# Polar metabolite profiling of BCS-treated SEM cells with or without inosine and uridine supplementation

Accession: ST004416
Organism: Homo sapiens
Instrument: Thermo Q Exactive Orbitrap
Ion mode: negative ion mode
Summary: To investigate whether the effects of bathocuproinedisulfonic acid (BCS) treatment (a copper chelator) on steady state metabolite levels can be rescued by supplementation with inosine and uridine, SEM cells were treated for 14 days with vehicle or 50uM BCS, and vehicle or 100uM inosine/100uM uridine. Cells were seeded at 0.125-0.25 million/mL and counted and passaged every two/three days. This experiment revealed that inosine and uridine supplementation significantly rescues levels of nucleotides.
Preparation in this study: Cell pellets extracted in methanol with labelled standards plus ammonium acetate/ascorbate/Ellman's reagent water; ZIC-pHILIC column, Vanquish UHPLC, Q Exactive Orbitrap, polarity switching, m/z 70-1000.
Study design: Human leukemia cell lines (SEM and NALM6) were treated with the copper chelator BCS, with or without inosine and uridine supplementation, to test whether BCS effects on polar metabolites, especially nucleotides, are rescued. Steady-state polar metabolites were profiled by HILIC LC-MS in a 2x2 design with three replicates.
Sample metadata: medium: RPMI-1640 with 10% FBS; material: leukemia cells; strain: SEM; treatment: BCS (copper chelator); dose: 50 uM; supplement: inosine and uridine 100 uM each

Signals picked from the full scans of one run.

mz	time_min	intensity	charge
425.003	9.33	1.5e6	1
191.030	9.33	8.5e5	-
73.029	9.33	6.5e5	-
520.990	9.33	5.0e5	-
147.039	9.33	2.6e5	-
487.020	9.33	1.9e5	-
619.083	9.33	1.8e5	-
393.037	9.35	7.3e5	-
343.028	9.35	4.8e5	-
502.980	9.35	4.7e5	-
190.952	9.35	2.6e5	-
605.002	9.35	1.6e5	-
191.036	9.35	1.5e5	-
292.087	9.35	1.5e5	-
98.001	9.35	1.2e5	-
386.054	9.35	1.2e5	-
166.045	9.37	6.4e5	1
251.018	9.37	2.4e5	-
505.031	9.37	1.9e5	-
183.007	9.37	1.5e5	-
129.016	9.39	4.9e5	-
126.021	9.39	3.8e5	-
366.068	9.39	2.1e5	-
279.947	9.39	1.6e5	-
299.038	9.39	1.5e5	-
336.327	9.39	1.0e5	-
110.026	9.41	8.4e5	-
129.017	9.41	4.5e5	-
412.050	9.41	2.6e5	-
186.954	9.41	2.2e5	-
109.042	9.41	1.6e5	-
199.171	9.41	1.6e5	-
198.986	9.41	1.4e5	-
168.013	9.41	1.4e5	-
319.048	9.41	1.3e5	-
231.028	9.41	1.3e5	-
108.005	9.41	1.2e5	-
441.069	9.43	5.6e5	-
76.970	9.43	5.1e5	-
100.012	9.43	4.8e5	-
119.000	9.43	3.3e5	-
439.034	9.43	2.3e5	-
304.982	9.43	2.0e5	-
147.020	9.43	1.3e5	-
394.951	9.43	1.3e5	-
143.073	9.43	1.0e5	-
279.939	9.45	1.0e6	-
172.026	9.45	3.3e5	-
615.016	9.45	2.7e5	-
129.028	9.45	2.1e5	-
260.992	9.45	1.6e5	-
504.009	9.45	1.4e5	-
72.017	9.45	1.4e5	-
343.077	9.45	1.3e5	-
417.052	9.46	1.2e6	1
278.947	9.46	8.9e5	-
440.998	9.46	8.8e5	-
72.993	9.46	4.2e5	-
191.090	9.46	2.3e5	-
633.027	9.46	1.6e5	-
399.042	9.48	1.2e6	1
233.011	9.48	4.6e5	-
283.264	9.48	4.5e5	-
459.008	9.48	2.5e5	-
518.975	9.48	2.3e5	-
438.982	9.48	1.3e5	-
536.985	9.48	1.1e5	-
82.030	9.48	1.1e5	-
134.026	9.48	1.1e5	-
415.036	9.50	1.6e6	1
421.024	9.50	5.2e5	-
437.019	9.50	3.9e5	-
440.073	9.50	1.7e5	-
227.202	9.50	1.5e5	-
232.015	9.50	1.3e5	-
233.155	9.50	1.1e5	-
372.003	9.52	3.7e5	-
189.022	9.52	3.4e5	-
455.085	9.52	2.5e5	-
422.987	9.52	2.4e5	-
129.032	9.52	2.3e5	-
116.037	9.52	2.3e5	-
310.988	9.52	1.5e5	-
522.091	9.52	1.5e5	-
101.005	9.52	1.3e5	-
274.003	9.52	1.3e5	-
442.001	9.52	1.2e5	-
363.056	9.52	1.1e5	-
123.903	9.52	1.0e5	-
248.973	9.54	1.0e5	-
456.992	9.54	1.0e5	-
280.943	9.54	8.8e4	-
88.988	9.56	6.4e5	-
602.987	9.56	3.2e5	-
557.081	9.56	2.0e5	-
493.064	9.56	1.9e5	-
397.043	9.56	1.2e5	-
142.016	9.56	1.1e5	-
367.070	9.56	1.0e5	-
442.054	9.56	9.5e4	-
